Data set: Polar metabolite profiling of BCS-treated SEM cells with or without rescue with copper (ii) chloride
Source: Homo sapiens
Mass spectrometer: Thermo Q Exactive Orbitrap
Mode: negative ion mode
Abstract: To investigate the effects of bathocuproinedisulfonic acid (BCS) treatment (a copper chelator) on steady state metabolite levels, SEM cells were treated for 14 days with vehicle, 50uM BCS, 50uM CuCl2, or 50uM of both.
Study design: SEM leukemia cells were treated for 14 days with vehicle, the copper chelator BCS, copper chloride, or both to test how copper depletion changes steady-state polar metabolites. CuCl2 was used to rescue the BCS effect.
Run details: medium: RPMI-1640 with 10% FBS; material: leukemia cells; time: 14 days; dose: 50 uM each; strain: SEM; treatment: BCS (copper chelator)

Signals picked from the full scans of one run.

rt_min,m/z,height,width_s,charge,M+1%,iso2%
7.77,303.045,1.0e5,22,-,-,-
7.79,325.998,1.1e5,15,-,-,-
7.79,204.051,4.2e5,22,-,-,-
7.79,297.883,2.7e5,10,-,-,-
7.79,170.009,2.2e5,59,-,-,-
7.79,262.057,1.6e5,21,-,-,-
7.79,239.060,1.6e5,60,-,-,-
7.79,210.041,1.3e5,9,-,-,-
7.79,272.089,1.1e5,10,-,-,-
7.81,343.068,3.6e5,14,1,15,-
7.81,531.968,2.9e5,10,1,34,49
7.81,295.885,2.7e5,11,-,-,-
7.82,323.079,2.5e5,12,1,17,-
7.82,321.083,1.8e5,19,-,-,-
7.82,179.056,1.7e5,27,-,-,-
7.82,390.077,1.6e5,18,-,-,-
7.82,349.090,1.4e5,6,-,-,-
7.82,133.087,9.8e4,13,-,-,-
7.84,344.977,5.9e5,12,1,12,-
7.84,243.485,1.6e5,6,-,-,-
7.84,123.902,1.3e5,9,-,-,-
7.84,141.092,1.2e5,30,-,-,-
7.86,351.074,6.0e5,10,1,11,-
7.86,350.078,1.9e5,9,-,-,-
7.87,130.015,1.9e6,25,-,-,-
7.87,131.035,3.3e5,12,-,-,-
7.87,96.977,2.7e5,59,-,-,-
7.87,125.024,1.9e5,33,-,-,-
7.87,421.080,1.1e5,15,-,-,-
7.87,253.093,1.1e5,9,-,-,-
7.89,336.075,3.1e5,11,-,-,-
7.89,389.073,1.0e6,18,-,-,-
7.89,270.008,1.0e6,8,1,11,6
7.89,363.074,3.1e5,6,-,-,-
7.89,362.986,2.9e5,6,-,-,-
7.89,239.004,2.8e5,18,-,-,-
7.89,266.002,1.9e5,12,-,-,-
7.89,395.064,1.5e5,7,-,-,-
7.89,440.965,1.5e5,10,-,-,-
7.89,379.069,1.4e5,15,-,-,-
7.89,434.040,1.4e5,8,-,-,-
7.89,343.980,1.3e5,12,-,-,-
7.89,195.030,1.1e5,12,-,-,-
7.89,398.966,1.1e5,15,-,-,-
7.89,507.035,1.1e5,16,-,-,-
7.89,183.103,1.0e5,16,-,-,-
7.89,387.037,1.0e5,12,-,-,-
7.92,407.084,4.3e5,9,-,-,-
7.92,249.062,2.7e5,34,-,-,-
7.92,223.046,1.9e5,6,-,-,-
7.92,247.994,1.7e5,11,-,-,-
7.92,162.969,1.5e5,9,-,-,-
7.92,377.053,1.0e5,19,-,-,-
7.94,243.051,9.8e5,9,1,10,-
7.94,361.058,1.2e5,13,-,-,-
7.94,287.053,1.2e5,7,-,-,-
7.94,362.054,3.5e5,13,-,-,-
7.94,232.046,1.5e5,19,-,-,-
7.94,135.024,1.4e5,13,-,-,-
7.94,310.003,1.4e5,9,1,34,-
7.94,409.100,1.1e5,9,-,-,-
7.94,580.979,9.9e4,12,-,-,-
7.94,394.761,9.7e4,10,-,-,-
7.97,201.041,1.4e6,13,1,11,-
7.97,266.998,6.7e5,12,-,-,-
7.97,277.037,6.7e5,11,-,-,-
7.97,95.980,3.7e5,61,-,-,-
7.97,437.094,3.4e5,12,1,20,-
7.97,163.081,2.9e5,6,-,-,-
7.97,247.063,2.2e5,6,-,-,-
7.97,189.021,2.0e5,9,-,-,-
7.97,363.038,2.0e5,12,-,-,-
7.97,136.863,2.0e5,13,-,-,-
7.97,304.036,1.7e5,6,-,-,-
7.97,389.053,1.4e5,6,-,-,-
7.97,283.046,1.1e5,12,-,-,-
7.97,319.048,1.1e5,6,-,-,-
7.97,290.069,1.0e5,4,-,-,-
7.99,558.998,2.1e5,12,1,15,-
7.99,323.043,1.2e5,12,-,-,-
7.99,291.053,1.4e6,6,1,12,-
7.99,305.032,5.7e5,10,-,-,-
7.99,220.984,4.3e5,11,-,-,-
7.99,290.057,3.7e5,6,-,-,-
7.99,338.051,2.7e5,6,-,-,-
7.99,272.054,2.0e5,9,-,-,-
7.99,136.892,1.8e5,12,-,-,-
7.99,222.062,1.7e5,6,-,-,-
7.99,92.928,1.7e5,7,-,-,-
7.99,535.053,1.6e5,4,-,-,-
7.99,276.041,1.3e5,13,-,-,-
7.99,423.079,1.3e5,3,-,-,-
7.99,250.145,1.2e5,56,-,-,-
7.99,83.762,1.1e5,6,-,-,-
8.01,376.050,5.2e5,20,-,-,-
8.01,578.931,2.5e5,9,1,31,36
8.02,349.039,1.5e6,13,1,16,-
8.02,369.014,9.1e5,9,1,11,-
8.02,229.959,5.8e5,6,-,-,-
8.02,329.017,5.5e5,9,-,-,-
